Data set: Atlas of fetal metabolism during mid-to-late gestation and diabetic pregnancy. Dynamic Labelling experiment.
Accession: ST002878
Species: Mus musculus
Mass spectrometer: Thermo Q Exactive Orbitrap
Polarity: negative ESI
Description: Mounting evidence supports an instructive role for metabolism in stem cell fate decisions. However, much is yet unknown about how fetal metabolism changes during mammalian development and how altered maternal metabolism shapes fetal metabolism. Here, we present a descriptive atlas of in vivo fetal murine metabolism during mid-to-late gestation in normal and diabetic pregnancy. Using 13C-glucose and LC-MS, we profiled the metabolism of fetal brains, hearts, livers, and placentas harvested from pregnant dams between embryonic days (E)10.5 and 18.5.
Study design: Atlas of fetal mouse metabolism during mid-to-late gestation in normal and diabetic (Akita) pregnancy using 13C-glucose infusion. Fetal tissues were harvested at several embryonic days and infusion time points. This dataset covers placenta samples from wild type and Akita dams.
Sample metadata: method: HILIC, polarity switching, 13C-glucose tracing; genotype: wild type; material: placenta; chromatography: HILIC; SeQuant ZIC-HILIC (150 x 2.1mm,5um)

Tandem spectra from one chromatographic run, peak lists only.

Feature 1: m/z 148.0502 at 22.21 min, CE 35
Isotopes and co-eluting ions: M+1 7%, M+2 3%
65.0130:199 65.9972:442 106.0397:999 122.0237:317 122.0345:511

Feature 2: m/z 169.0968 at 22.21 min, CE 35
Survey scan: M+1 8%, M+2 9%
68.0129:28 71.0124:58 125.0955:88 169.0971:999

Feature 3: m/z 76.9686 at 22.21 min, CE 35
58.9706:42 59.9839:46 76.9686:999

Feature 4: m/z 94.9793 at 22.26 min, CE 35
58.9705:41 76.9686:999 94.9793:543

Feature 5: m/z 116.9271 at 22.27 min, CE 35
73.0280:49 90.0082:33 99.9244:239 116.9271:999

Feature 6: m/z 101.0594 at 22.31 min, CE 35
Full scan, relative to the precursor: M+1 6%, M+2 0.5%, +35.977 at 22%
53.8087:772 58.9032:738 74.5107:768 81.9827:999 82.7223:789

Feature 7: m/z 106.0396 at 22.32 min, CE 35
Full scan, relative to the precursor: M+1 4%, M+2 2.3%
64.0179:88 65.0131:133 65.9971:12 79.0285:8 106.0396:999

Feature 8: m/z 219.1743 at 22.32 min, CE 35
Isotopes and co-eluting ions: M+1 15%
56.0852:5 127.8601:7 219.1743:999

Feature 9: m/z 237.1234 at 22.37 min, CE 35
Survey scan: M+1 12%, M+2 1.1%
193.1337:159 237.1237:999

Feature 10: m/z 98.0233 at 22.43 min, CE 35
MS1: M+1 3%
68.9841:10 70.0283:26 80.0125:12 91.9425:11 98.0234:999

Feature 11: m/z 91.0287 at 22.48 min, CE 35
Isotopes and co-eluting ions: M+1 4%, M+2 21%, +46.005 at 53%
64.0179:40 65.0131:28 74.9893:439 75.9607:67 91.0287:999

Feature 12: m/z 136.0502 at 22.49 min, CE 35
65.0131:59 67.0288:48 95.0239:61 96.0315:84 106.0396:71 109.0393:131 109.9406:999 136.0501:308

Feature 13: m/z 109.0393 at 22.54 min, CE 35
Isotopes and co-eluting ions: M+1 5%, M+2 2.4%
66.5246:63 68.0128:999 83.0488:167 96.7519:80

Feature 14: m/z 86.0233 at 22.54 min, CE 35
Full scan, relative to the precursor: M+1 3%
55.2025:54 77.4576:58 81.0789:61 86.0233:999

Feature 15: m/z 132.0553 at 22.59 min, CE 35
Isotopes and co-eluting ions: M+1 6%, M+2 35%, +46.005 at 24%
65.0129:479 65.9973:351 67.0285:272 82.0397:268 91.0288:944 92.0244:249 92.0319:255 105.0447:323 106.0283:240 106.0399:999 112.9843:226 115.9195:513

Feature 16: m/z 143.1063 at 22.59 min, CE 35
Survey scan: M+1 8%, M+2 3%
52.9578:43 60.9867:36 78.9981:54 99.0440:68 101.0703:47 116.0239:73 143.1062:999

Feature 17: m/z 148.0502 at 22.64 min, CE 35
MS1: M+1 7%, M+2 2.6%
65.0134:270 66.9718:180 106.0396:999 111.9429:196 114.8633:277 121.0386:221 122.0238:548 122.0339:574

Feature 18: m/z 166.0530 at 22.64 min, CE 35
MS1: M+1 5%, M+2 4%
81.9517:999 82.9593:93 85.0388:60 97.0395:60

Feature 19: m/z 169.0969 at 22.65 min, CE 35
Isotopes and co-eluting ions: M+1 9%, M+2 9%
60.9392:21 71.0124:74 105.1099:22 116.0692:24 125.0959:56 169.0970:999

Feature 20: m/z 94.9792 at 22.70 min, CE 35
76.9686:999 94.9793:582

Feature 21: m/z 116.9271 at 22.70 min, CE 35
73.0281:43 90.0083:29 99.9243:221 116.9271:999

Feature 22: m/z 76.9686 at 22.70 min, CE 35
58.9705:25 59.9839:51 76.9686:999

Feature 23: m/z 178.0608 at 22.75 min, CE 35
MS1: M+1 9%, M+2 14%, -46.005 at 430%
55.0343:480 82.0397:699 87.0075:835 90.9219:809 92.9900:747 108.9324:999 161.0446:739

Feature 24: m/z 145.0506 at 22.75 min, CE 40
65.0133:999 87.0072:556 90.0081:675 95.0472:578 105.0441:695 106.0396:556 120.0190:733 120.0554:858 132.0311:496

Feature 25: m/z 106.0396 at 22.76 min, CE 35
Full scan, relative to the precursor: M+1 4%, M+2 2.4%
64.0179:104 65.0131:150 65.9972:8 79.0288:14 106.0396:999

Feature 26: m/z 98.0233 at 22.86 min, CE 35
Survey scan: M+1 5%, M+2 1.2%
61.5180:12 62.6142:10 64.7418:11 70.0283:23 75.8091:11 90.2075:13 91.1858:22 98.0234:999

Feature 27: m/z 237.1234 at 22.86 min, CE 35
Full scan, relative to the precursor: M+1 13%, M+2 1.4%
81.0968:24 102.1017:26 193.1337:162 237.1239:999

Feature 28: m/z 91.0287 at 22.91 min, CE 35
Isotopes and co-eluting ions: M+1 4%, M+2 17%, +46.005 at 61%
50.0022:15 64.0178:57 65.0133:23 74.9893:332 75.9607:49 91.0287:999

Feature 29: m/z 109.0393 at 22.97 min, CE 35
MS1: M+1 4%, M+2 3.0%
52.9511:105 60.9137:137 65.9970:137 68.0127:999 83.0486:323 103.0143:157

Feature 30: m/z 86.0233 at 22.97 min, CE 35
83.6025:78 86.0232:999

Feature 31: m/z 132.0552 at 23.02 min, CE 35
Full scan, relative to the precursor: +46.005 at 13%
65.0132:107 68.9943:55 91.0290:91 106.0397:184 115.9192:999 117.9387:56

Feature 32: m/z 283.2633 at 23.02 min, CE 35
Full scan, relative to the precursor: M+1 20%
283.2634:999

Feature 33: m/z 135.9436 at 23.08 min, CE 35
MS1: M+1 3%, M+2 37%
109.9406:999 135.9437:688

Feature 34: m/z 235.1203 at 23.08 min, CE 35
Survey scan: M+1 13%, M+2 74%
121.0392:35 177.0908:309 179.1170:26 190.0978:27 194.9504:14 207.1382:72 216.1013:18 217.0854:40 217.1090:70 218.0940:197 220.0973:68 220.1459:135 235.1197:999

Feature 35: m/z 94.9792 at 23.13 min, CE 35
76.9686:999 94.9792:348

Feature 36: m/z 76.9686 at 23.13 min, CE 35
58.9704:12 59.9659:6 76.9686:999

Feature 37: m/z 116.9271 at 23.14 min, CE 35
73.0281:44 99.9244:230 116.9270:999

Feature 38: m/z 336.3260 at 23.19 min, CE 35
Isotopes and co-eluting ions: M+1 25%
54.8831:58 57.3354:65 58.0286:149 66.6206:62 92.4988:91 114.8032:79 115.9012:76 120.2476:66 126.6049:91 140.7151:81 336.3261:999

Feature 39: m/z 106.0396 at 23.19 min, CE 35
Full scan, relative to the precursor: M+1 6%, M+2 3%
52.0440:16 64.0179:103 65.0132:124 106.0396:999

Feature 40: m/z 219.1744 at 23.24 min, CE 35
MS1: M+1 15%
133.0648:19 219.1745:999

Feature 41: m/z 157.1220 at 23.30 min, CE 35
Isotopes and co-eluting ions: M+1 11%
50.9306:19 51.8947:18 94.9916:48 102.9629:25 113.0594:127 113.0954:35 157.1221:999

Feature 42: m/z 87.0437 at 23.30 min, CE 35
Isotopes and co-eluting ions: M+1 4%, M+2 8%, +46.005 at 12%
51.2510:49 55.1407:42 62.2831:44 73.5102:42 85.4169:47 87.0437:999

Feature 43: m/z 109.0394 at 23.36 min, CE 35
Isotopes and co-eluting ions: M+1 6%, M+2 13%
55.5485:328 58.0280:406 89.7193:401 91.1848:999 101.9551:424 102.3714:464

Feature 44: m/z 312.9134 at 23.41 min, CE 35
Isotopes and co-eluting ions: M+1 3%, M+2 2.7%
52.8980:145 59.9394:126 68.9806:154 108.8956:160 167.0573:173 188.9384:999 206.9487:597 302.2742:151

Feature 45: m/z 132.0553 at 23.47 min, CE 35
52.8247:42 66.3391:49 74.8306:52 105.1526:52 115.9193:999 119.4089:47 126.3406:57

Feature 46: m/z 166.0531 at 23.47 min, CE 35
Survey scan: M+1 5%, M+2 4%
79.9559:388 80.9637:32 166.0531:999

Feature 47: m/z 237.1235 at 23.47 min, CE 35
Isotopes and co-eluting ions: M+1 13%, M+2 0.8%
193.1335:189 237.1239:999

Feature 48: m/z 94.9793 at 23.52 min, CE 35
76.9686:999 94.9792:726

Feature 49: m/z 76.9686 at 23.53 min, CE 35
58.9705:11 76.9686:999

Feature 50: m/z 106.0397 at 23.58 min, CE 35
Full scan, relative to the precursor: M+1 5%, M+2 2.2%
64.0179:79 65.0132:126 65.1824:15 70.7637:14 88.3850:14 92.1906:16 106.0396:999

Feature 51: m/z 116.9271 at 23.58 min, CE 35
60.9918:35 63.9363:20 73.0281:169 99.9245:267 107.8920:22 116.9268:999

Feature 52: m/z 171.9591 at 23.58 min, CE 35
65.9946:999 148.8282:706

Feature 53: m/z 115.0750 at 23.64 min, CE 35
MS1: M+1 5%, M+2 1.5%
71.0124:177 71.0488:236 73.0391:47 74.9371:48 115.0750:999

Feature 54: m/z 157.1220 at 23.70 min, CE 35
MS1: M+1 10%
56.9531:20 111.1380:20 113.0594:107 130.0392:36 157.1221:999

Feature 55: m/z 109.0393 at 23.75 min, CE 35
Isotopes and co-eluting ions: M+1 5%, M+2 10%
51.7927:449 60.6656:480 70.2211:444 71.6193:563 81.8113:506 82.4201:548 83.0490:742 91.1847:999 107.0427:576

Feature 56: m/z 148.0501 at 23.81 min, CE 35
58.1497:885 64.3965:983 65.1609:884 84.4532:941 101.6954:999

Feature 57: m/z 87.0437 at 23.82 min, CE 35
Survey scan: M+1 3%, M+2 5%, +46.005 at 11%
53.0110:29 57.0570:34 57.6564:39 70.3838:31 75.1551:42 87.0437:999

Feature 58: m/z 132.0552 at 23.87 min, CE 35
104.0822:48 106.0397:86 115.9193:999

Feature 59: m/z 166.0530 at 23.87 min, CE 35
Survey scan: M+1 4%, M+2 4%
79.9559:390 80.9637:37 166.0530:999

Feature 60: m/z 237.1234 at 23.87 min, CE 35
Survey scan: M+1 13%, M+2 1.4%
193.1335:170 230.7493:15 237.1237:999

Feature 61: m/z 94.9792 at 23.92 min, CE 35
76.9686:999 94.9792:760

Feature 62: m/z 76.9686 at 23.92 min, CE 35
58.9705:8 59.9655:9 76.9686:999

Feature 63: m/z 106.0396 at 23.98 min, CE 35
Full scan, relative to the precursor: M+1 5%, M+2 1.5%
64.0178:95 65.0131:123 95.9421:13 104.0453:13 106.0396:999

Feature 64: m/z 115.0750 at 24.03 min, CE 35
51.9404:44 59.9838:66 71.0124:288 71.0487:185 115.0751:999

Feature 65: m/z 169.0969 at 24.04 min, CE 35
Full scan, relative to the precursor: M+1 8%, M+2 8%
71.0124:65 82.0286:22 117.0499:21 125.0961:50 151.9007:20 169.0971:999

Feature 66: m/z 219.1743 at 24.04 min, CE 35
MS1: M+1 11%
61.9391:9 168.1346:9 219.1745:999

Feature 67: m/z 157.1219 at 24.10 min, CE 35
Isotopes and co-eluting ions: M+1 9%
61.0142:18 72.9361:23 113.0591:177 130.0397:31 157.1220:999

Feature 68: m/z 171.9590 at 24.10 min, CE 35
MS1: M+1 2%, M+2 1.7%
65.9948:999 75.0215:823 114.8509:645

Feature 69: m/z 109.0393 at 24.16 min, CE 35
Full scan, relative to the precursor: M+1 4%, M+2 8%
52.6000:575 55.9517:642 80.4499:673 91.1837:999 97.8312:687

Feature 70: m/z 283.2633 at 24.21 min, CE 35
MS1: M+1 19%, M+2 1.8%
283.2292:13 283.2633:999

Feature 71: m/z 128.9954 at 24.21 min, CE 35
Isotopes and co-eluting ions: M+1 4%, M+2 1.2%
58.9924:709 68.9942:667 95.1318:43 111.0436:52 128.9955:999

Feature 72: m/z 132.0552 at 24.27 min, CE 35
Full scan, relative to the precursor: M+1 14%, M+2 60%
65.0129:87 69.0766:41 77.9315:42 90.0201:59 94.8817:44 106.0401:55 115.9193:999

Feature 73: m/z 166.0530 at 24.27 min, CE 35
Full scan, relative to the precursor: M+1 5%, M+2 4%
79.9559:396 80.9638:35 166.0530:999

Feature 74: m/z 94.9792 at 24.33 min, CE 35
76.9686:999 94.9792:754
